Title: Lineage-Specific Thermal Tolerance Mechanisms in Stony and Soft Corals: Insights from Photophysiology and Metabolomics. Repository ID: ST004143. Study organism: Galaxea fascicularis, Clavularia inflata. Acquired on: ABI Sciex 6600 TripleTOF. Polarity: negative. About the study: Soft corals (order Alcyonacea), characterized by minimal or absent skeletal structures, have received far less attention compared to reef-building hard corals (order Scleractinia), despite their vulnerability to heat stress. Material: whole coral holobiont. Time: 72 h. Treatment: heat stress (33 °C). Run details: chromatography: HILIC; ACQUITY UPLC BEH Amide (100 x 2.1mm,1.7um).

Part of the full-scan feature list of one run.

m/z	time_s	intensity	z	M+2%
180.067	98	5.3e5	-	-
231.016	98	4.8e5	-	-
671.449	99	1.5e6	1	-
739.516	99	1.5e6	-	-
555.303	99	1.4e6	-	-
586.433	99	1.3e6	-	-
83.014	99	1.2e6	-	-
228.074	99	1.1e6	-	-
843.593	99	1.1e6	-	-
610.324	99	7.5e5	-	-
210.027	99	6.9e5	-	-
180.005	99	6.2e5	-	-
208.063	99	5.7e5	-	-
196.026	99	5.6e5	-	-
1019.543	99	5.0e5	-	-
549.266	99	4.6e5	-	-
635.413	100	4.2e6	1	-
903.552	100	2.3e6	1	20
766.577	100	2.1e6	-	-
251.202	100	7.8e5	-	-
862.589	100	6.4e5	-	-
818.592	100	5.8e5	-	-
841.511	100	4.6e5	-	-
859.614	100	2.1e6	-	-
643.418	100	1.9e6	1	-
324.921	100	5.8e5	-	-
353.233	100	4.7e5	-	-
135.031	101	7.4e6	1	-
608.388	101	4.6e6	-	-
841.594	101	3.4e6	1	-
253.108	101	1.1e6	-	-
152.010	101	7.5e5	-	-
121.030	101	5.9e5	-	-
200.058	101	4.9e5	-	-
621.397	102	2.2e6	1	-
462.300	102	1.9e6	-	-
215.165	102	8.5e5	-	-
181.052	102	7.5e5	-	-
243.018	102	6.7e5	-	-
322.923	102	6.5e5	-	-
